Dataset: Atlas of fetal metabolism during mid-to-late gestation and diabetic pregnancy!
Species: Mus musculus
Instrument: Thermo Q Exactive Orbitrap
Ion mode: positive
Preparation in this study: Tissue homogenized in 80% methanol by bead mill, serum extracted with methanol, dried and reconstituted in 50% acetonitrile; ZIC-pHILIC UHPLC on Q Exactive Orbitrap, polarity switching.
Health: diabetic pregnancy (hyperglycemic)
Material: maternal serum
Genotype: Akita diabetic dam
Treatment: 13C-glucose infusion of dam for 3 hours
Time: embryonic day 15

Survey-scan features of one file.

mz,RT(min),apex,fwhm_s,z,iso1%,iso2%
432.2363,22.71,7.3e4,57,1,31,-
256.0579,22.71,5.4e4,71,-,-,-
257.1524,22.71,4.6e4,124,-,-,-
415.2097,22.71,3.8e4,54,-,-,-
212.0325,22.71,2.2e4,71,-,-,-
318.9375,22.71,2.1e4,54,-,-,-
288.2521,22.71,1.8e4,54,-,-,-
318.2989,22.71,1.7e4,54,-,-,-
406.2206,22.71,1.7e4,54,-,-,-
166.9744,22.71,1.7e4,85,-,-,-
296.0503,22.71,1.6e4,43,-,-,-
423.2472,22.71,1.3e4,54,-,-,-
340.0399,22.71,1.2e4,47,-,-,-
218.9355,22.71,9.6e3,40,-,-,-
240.9175,22.71,8.0e3,20,-,-,-
496.8682,22.71,7.3e3,54,-,-,-
362.0217,22.71,6.6e3,17,-,-,-
278.2103,22.76,4.6e4,54,-,-,-
117.0698,22.76,4.2e4,57,-,-,-
238.1792,22.76,4.2e4,57,-,-,-
224.2001,22.76,3.1e4,54,-,-,-
452.8787,22.76,2.9e4,71,-,-,-
295.2369,22.76,2.6e4,27,-,-,-
272.2573,22.76,2.6e4,54,-,-,-
200.2004,22.76,2.5e4,54,-,-,-
258.2417,22.76,1.9e4,54,-,-,-
225.1952,22.76,1.5e4,54,-,-,-
244.2261,22.76,1.4e4,54,-,-,-
216.1952,22.76,1.2e4,57,-,-,-
352.9362,22.76,1.0e4,71,-,-,-
300.2884,22.76,1.0e4,50,-,-,-
219.0982,22.76,1.0e4,13,-,-,-
246.1953,22.76,9.1e3,50,-,-,-
140.9586,22.76,9.0e3,50,-,-,-
278.9021,22.76,9.0e3,53,-,-,-
316.2833,22.76,8.8e3,61,-,-,-
381.2959,22.76,8.6e3,40,-,-,-
275.9769,22.76,8.5e3,120,-,-,-
306.2989,22.76,8.2e3,50,-,-,-
161.0956,22.76,8.1e3,57,-,-,-
432.8848,22.76,8.0e3,84,-,-,-
230.2105,22.76,7.8e3,20,-,-,-
331.1720,22.76,7.3e3,88,-,-,-
114.0549,22.76,7.3e3,338,-,-,-
294.2053,22.76,7.1e3,17,-,-,-
268.1897,22.76,6.7e3,20,-,-,-
482.4030,22.76,6.6e3,17,-,-,-
237.1953,22.82,1.1e5,57,1,17,-
249.1952,22.82,6.1e4,54,1,17,-
214.0984,22.82,4.1e4,294,-,-,-
212.0837,22.82,4.1e4,227,-,-,-
212.1048,22.82,3.9e4,265,-,-,-
375.9357,22.82,3.9e4,92,-,-,-
250.1793,22.82,3.4e4,54,-,-,-
400.8859,22.82,2.7e4,82,-,-,-
284.1956,22.82,2.6e4,141,-,-,-
210.1848,22.82,2.3e4,54,-,-,-
172.1690,22.82,2.0e4,57,-,-,-
545.9966,22.82,1.9e4,71,-,-,-
313.9819,22.82,1.8e4,68,-,-,-
311.9436,22.82,1.7e4,95,-,-,-
332.2780,22.82,1.7e4,54,-,-,-
652.3853,22.82,1.6e4,33,-,-,-
744.6767,22.82,1.5e4,23,-,-,-
212.0523,22.82,1.5e4,81,-,-,-
220.1688,22.82,1.4e4,50,-,-,-
212.1079,22.82,1.3e4,183,-,-,-
203.0520,22.82,1.2e4,53,-,-,-
330.2159,22.82,1.1e4,54,-,-,-
181.1328,22.82,1.1e4,47,-,-,-
445.1631,22.82,1.1e4,57,-,-,-
352.9192,22.82,9.8e3,68,-,-,-
257.2211,22.82,9.7e3,50,-,-,-
220.9243,22.82,9.7e3,88,-,-,-
310.1999,22.82,9.4e3,50,-,-,-
299.2570,22.82,9.0e3,30,-,-,-
280.9825,22.82,8.4e3,109,-,-,-
170.1535,22.82,8.3e3,54,-,-,-
214.2159,22.82,8.2e3,16,-,-,-
251.1745,22.82,8.2e3,47,-,-,-
177.1269,22.82,7.9e3,50,-,-,-
257.2658,22.82,7.6e3,58,-,-,-
220.1768,22.82,7.5e3,289,-,-,-
316.1868,22.82,6.5e3,50,-,-,-
212.1768,22.87,4.8e4,88,-,-,-
122.0810,22.87,3.8e4,365,-,-,-
213.0936,22.87,2.4e4,155,-,-,-
338.3402,22.87,2.1e4,50,-,-,-
212.0728,22.87,1.3e4,30,-,-,-
335.1562,22.87,1.1e4,64,-,-,-
433.3544,22.87,1.0e4,47,-,-,-
212.1109,22.87,9.4e3,109,-,-,-
154.1221,22.87,7.9e3,54,-,-,-
220.1323,22.93,3.9e4,54,-,-,-
370.9806,22.93,2.8e4,57,-,-,-
212.1152,22.93,1.5e4,57,-,-,-
195.1850,22.93,9.4e3,47,-,-,-
181.1693,22.93,8.8e3,47,-,-,-
399.8893,22.93,6.8e3,57,-,-,-
202.1795,22.98,3.6e5,68,1,11,-
274.2729,22.98,1.4e5,51,-,-,-
246.2418,22.98,8.4e4,51,1,17,-
212.0138,22.98,5.7e4,113,-,-,-
212.0596,22.98,4.9e4,33,-,-,-
215.0154,22.98,1.4e4,115,-,-,-
352.9699,22.98,1.1e4,92,-,-,-
261.1584,22.98,1.0e4,57,-,-,-
102.0131,22.98,7.7e3,345,-,-,-
143.0392,23.04,1.6e5,54,1,4,-
218.2107,23.04,3.0e4,54,-,-,-
221.0162,23.04,1.2e4,88,-,-,-
744.7246,23.04,1.1e4,20,-,-,-
212.0773,23.04,9.5e3,131,-,-,-
541.0413,23.04,9.4e3,77,-,-,-
195.1125,23.04,6.4e3,27,-,-,-
212.1302,23.10,4.3e4,13,-,-,-
315.1570,23.10,3.1e4,50,-,-,-
138.0658,23.10,1.3e4,76,-,-,-
412.8860,23.10,6.4e3,106,-,-,-
212.0847,23.15,3.9e4,57,-,-,-
129.0656,23.15,6.8e3,352,-,-,-
315.0784,23.21,4.8e4,41,-,-,-
382.1989,23.21,1.3e4,44,-,-,-
293.0966,23.21,1.2e4,58,-,-,-
212.1355,23.21,1.1e4,144,-,-,-
308.0897,23.21,8.0e3,34,-,-,-
212.1271,23.26,5.1e4,109,-,-,-
230.2105,23.26,6.6e3,17,-,-,-
171.1199,23.26,6.2e3,169,-,-,-
390.9622,23.26,5.4e3,120,-,-,-
296.2571,23.32,2.9e4,40,1,19,-
310.2362,23.32,1.0e4,34,-,-,-
279.2137,23.32,8.1e3,50,-,-,-
256.2258,23.32,7.2e3,24,-,-,-
226.1585,23.38,8.6e3,48,-,-,-
234.1845,23.38,8.6e3,50,-,-,-
214.2158,23.38,6.9e3,17,-,-,-
193.1692,23.38,6.7e3,17,-,-,-
293.2209,23.38,6.4e3,20,-,-,-
179.1173,23.38,6.3e3,110,-,-,-
104.0426,23.38,5.3e3,24,-,-,-
228.1950,23.43,1.3e5,61,1,14,-
212.1739,23.43,3.4e4,24,-,-,-
168.1378,23.43,9.2e3,179,-,-,-
194.1536,23.43,8.8e3,24,-,-,-
614.5691,23.43,7.5e3,45,-,-,-
139.1225,23.43,7.0e3,21,-,-,-
245.2003,23.43,5.8e3,14,-,-,-
164.1065,23.43,5.2e3,21,-,-,-
169.1330,23.49,3.6e4,64,-,-,-
202.1221,23.49,2.9e4,50,-,-,-
275.2763,23.49,2.4e4,51,-,-,-
184.1690,23.49,1.3e4,65,-,-,-
616.1739,23.49,1.2e4,76,1,54,-
144.0804,23.49,9.0e3,55,-,-,-
230.1168,23.49,8.9e3,37,-,-,-
162.0909,23.49,8.8e3,54,-,-,-
195.1124,23.49,6.5e3,21,-,-,-
150.0908,23.49,6.0e3,236,-,-,-
122.0599,23.55,4.7e4,55,-,-,-
219.1484,23.55,8.3e3,70,-,-,-
270.3141,23.61,5.3e3,32,-,-,-
298.3455,23.61,4.9e3,25,-,-,-
150.0756,23.61,4.1e3,72,-,-,-
137.0705,23.61,3.6e3,25,-,-,-
242.2831,23.73,1.8e4,53,-,-,-
416.8592,23.73,4.2e3,64,-,-,-
200.9674,23.73,3.9e3,79,-,-,-
157.1330,23.73,3.7e3,29,-,-,-
137.0245,23.73,3.6e3,40,-,-,-
214.2520,23.79,1.6e4,57,-,-,-
347.0153,23.84,8.5e3,75,-,-,-
297.2887,23.84,3.5e3,57,-,-,-
147.0759,23.91,1.3e4,160,-,-,-
178.9856,23.97,8.8e3,207,-,-,-
212.0735,23.97,5.9e3,32,-,-,-
138.0545,23.97,4.4e3,100,-,-,-
212.1109,23.97,3.9e3,36,-,-,-
346.0187,24.03,1.1e4,100,-,-,-
194.9966,24.03,5.4e3,132,-,-,-
334.9108,24.03,4.0e3,40,-,-,-
288.1944,24.03,3.8e3,18,-,-,-
874.7813,24.15,4.5e3,68,-,-,-
500.8877,24.15,4.2e3,121,-,-,-
408.3666,24.20,3.8e3,114,-,-,-
405.2206,24.20,3.7e3,64,-,-,-
518.8982,24.20,3.6e3,57,-,-,-
346.0077,24.26,9.7e3,100,-,-,-
134.0444,24.32,3.5e3,46,-,-,-
150.1201,24.32,3.4e3,54,-,-,-
876.7954,24.32,3.2e3,29,-,-,-
224.1999,24.38,3.7e3,21,-,-,-
388.3400,24.44,3.6e3,54,-,-,-
330.2158,24.44,3.5e3,36,-,-,-
287.2204,24.50,4.1e3,121,-,-,-
194.1537,24.56,4.8e3,43,-,-,-
125.0959,24.56,3.1e3,18,-,-,-
370.1843,24.62,4.0e3,85,-,-,-
245.2099,24.68,3.3e3,46,-,-,-
212.0734,24.74,8.2e3,127,-,-,-
258.2780,24.74,4.5e3,74,-,-,-
536.1629,24.74,4.1e3,71,-,-,-
241.1786,24.74,3.6e3,39,-,-,-
131.1064,24.74,3.0e3,36,-,-,-
230.1168,24.80,4.0e3,57,-,-,-
212.0785,24.86,7.0e3,158,-,-,-
208.1539,24.86,3.9e3,93,-,-,-
327.0762,24.92,5.0e3,36,-,-,-
223.1682,24.92,4.2e3,85,-,-,-
238.1541,24.92,4.0e3,75,-,-,-
237.1846,24.92,3.7e3,43,-,-,-
241.1436,24.92,3.7e3,75,-,-,-
258.2052,24.98,4.2e3,53,-,-,-
257.2209,24.98,3.9e3,85,-,-,-
344.0328,25.04,3.7e3,35,-,-,-
468.3872,25.04,3.7e3,36,-,-,-
179.1060,25.09,4.3e3,197,-,-,-
424.3610,25.09,4.2e3,78,-,-,-
225.1835,25.09,3.8e3,78,-,-,-
230.2469,25.15,4.5e4,64,1,15,-
226.1217,25.15,4.5e3,32,-,-,-
150.1201,25.15,4.3e3,21,-,-,-
129.0655,25.15,3.7e3,50,-,-,-
124.0391,25.15,3.6e3,35,-,-,-
245.2098,25.21,4.1e3,74,-,-,-
241.2153,25.21,3.9e3,85,-,-,-
239.0398,25.21,3.8e3,32,-,-,-
309.1795,25.21,3.7e3,25,-,-,-
304.2984,25.27,8.9e3,71,-,-,-
117.0909,25.27,3.8e3,67,-,-,-
155.0809,25.27,3.8e3,89,-,-,-
306.2985,25.27,3.5e3,50,-,-,-
280.1531,25.27,3.5e3,28,-,-,-
171.0874,25.33,1.4e4,95,-,-,-
89.0712,25.33,4.1e3,105,-,-,-
205.1076,25.33,3.7e3,28,-,-,-
159.1487,25.39,7.5e3,233,-,-,-
150.0756,25.39,4.5e3,42,-,-,-
495.9325,25.39,4.3e3,132,-,-,-
143.0698,25.39,4.1e3,43,-,-,-
139.0861,25.39,3.3e3,39,-,-,-
154.1220,25.51,3.9e3,64,-,-,-
536.1629,25.51,3.7e3,18,-,-,-
212.1753,25.57,3.9e4,74,-,-,-
171.2076,25.57,4.8e3,71,-,-,-
231.1581,25.57,4.3e3,89,-,-,-
140.0701,25.57,4.2e3,96,-,-,-
224.0906,25.57,3.9e3,53,-,-,-
111.0804,25.57,3.8e3,25,-,-,-
538.0100,25.57,3.8e3,25,-,-,-
202.2158,25.62,2.0e4,57,-,-,-
228.2676,25.68,6.7e3,152,-,-,-
167.0811,25.68,4.4e3,60,-,-,-
243.1944,25.68,4.4e3,142,-,-,-
238.1986,25.68,4.2e3,39,-,-,-
218.2108,25.68,3.9e3,28,-,-,-
366.9154,25.68,3.7e3,21,-,-,-
324.1426,25.68,3.7e3,18,-,-,-
194.1534,25.74,4.9e3,46,-,-,-
380.3351,25.80,4.3e3,39,-,-,-
468.3873,25.80,4.2e3,46,-,-,-
137.0245,25.80,4.2e3,110,-,-,-
288.1944,25.80,3.9e3,36,-,-,-
148.0962,25.86,4.1e3,70,-,-,-
460.0328,25.86,4.0e3,28,-,-,-
265.1651,25.86,3.8e3,39,-,-,-
452.3924,25.86,3.6e3,131,-,-,-
388.3401,25.92,4.1e3,50,-,-,-
171.1198,25.98,6.2e3,35,-,-,-
220.1767,25.98,5.5e3,254,-,-,-
161.1167,25.98,4.4e3,183,-,-,-
188.1640,25.98,4.2e3,18,-,-,-
230.1168,25.98,4.1e3,25,-,-,-
212.0511,26.04,8.3e3,73,-,-,-
239.1280,26.04,5.6e3,250,-,-,-
338.3402,26.04,5.1e3,115,-,-,-
214.2520,26.04,4.5e3,67,-,-,-
138.0909,26.04,4.4e3,70,-,-,-
433.0399,26.04,3.9e3,42,-,-,-
126.0547,26.04,3.8e3,21,-,-,-
194.1283,26.04,3.7e3,53,-,-,-
212.1255,26.09,2.9e4,42,-,-,-
174.1847,26.09,5.0e3,35,-,-,-
141.0654,26.09,4.2e3,187,-,-,-
538.0101,26.09,4.1e3,31,-,-,-
225.1836,26.09,3.8e3,53,-,-,-
122.0962,26.15,4.0e3,84,-,-,-
195.1372,26.15,3.6e3,24,-,-,-
212.1048,26.21,2.1e4,138,-,-,-
200.2365,26.21,6.2e3,144,-,-,-
239.1777,26.21,4.1e3,56,-,-,-
410.1823,26.21,4.0e3,49,-,-,-
212.1768,26.27,4.2e4,24,-,-,-
186.2210,26.27,3.1e4,197,1,15,-
239.2359,26.27,6.6e3,138,-,-,-
171.1240,26.27,4.9e3,74,-,-,-
214.2159,26.27,4.8e3,31,-,-,-
155.0809,26.27,4.8e3,84,-,-,-
366.2088,26.27,4.3e3,88,-,-,-
215.1381,26.27,4.3e3,45,-,-,-
212.0594,26.33,3.9e4,63,-,-,-
158.1898,26.33,2.9e4,84,-,-,-
91.0545,26.33,6.9e3,205,-,-,-
327.0764,26.33,6.3e3,59,-,-,-
129.0656,26.33,4.9e3,126,-,-,-
341.2166,26.33,4.8e3,81,-,-,-
247.2256,26.33,4.4e3,128,-,-,-
150.1201,26.33,4.3e3,63,-,-,-
219.1946,26.33,4.3e3,113,-,-,-
346.0292,26.33,3.8e3,28,-,-,-
209.0593,26.38,4.7e3,31,-,-,-
257.2210,26.38,4.3e3,42,-,-,-
226.1216,26.38,4.3e3,32,-,-,-
370.1845,26.38,3.9e3,45,-,-,-
232.0392,26.38,3.7e3,28,-,-,-
230.2102,26.38,3.5e3,45,-,-,-
213.1950,26.45,5.8e3,77,-,-,-
141.1270,26.45,4.8e3,119,-,-,-
271.1650,26.45,4.8e3,222,-,-,-
192.1377,26.45,4.1e3,42,-,-,-
208.1620,26.45,3.9e3,38,-,-,-
212.1735,26.56,2.9e4,39,-,-,-
171.1198,26.56,6.5e3,63,-,-,-
212.0098,26.62,2.9e4,35,-,-,-
306.2985,26.62,3.7e3,24,-,-,-
212.0621,26.68,3.8e4,38,-,-,-
468.3872,26.68,3.8e3,38,-,-,-
258.2051,26.74,4.1e3,32,-,-,-
193.1428,26.79,4.6e3,236,-,-,-
212.0705,26.85,6.8e3,84,-,-,-
280.1531,26.85,4.3e3,59,-,-,-
168.0957,26.85,3.6e3,42,-,-,-
536.1630,26.91,4.5e3,80,-,-,-
170.0807,26.97,3.8e3,24,-,-,-
239.1773,27.03,3.7e3,25,-,-,-
239.0979,27.08,4.3e3,105,-,-,-
460.0324,27.08,4.1e3,28,-,-,-
124.0391,27.14,4.6e3,49,-,-,-
171.1237,27.14,4.3e3,56,-,-,-
150.0756,27.14,3.8e3,56,-,-,-
212.1259,27.20,3.8e4,14,-,-,-
171.1038,27.43,5.6e3,21,-,-,-
212.1760,27.55,3.8e4,38,-,-,-
138.0909,27.55,3.7e3,38,-,-,-
239.1777,27.55,3.7e3,14,-,-,-
212.0730,27.60,1.0e4,31,-,-,-
234.1708,27.60,4.6e3,34,-,-,-
422.1827,27.60,4.3e3,52,-,-,-
212.0106,27.66,3.3e4,21,-,-,-
370.1843,27.66,4.2e3,28,-,-,-
168.0956,27.72,3.8e3,27,-,-,-
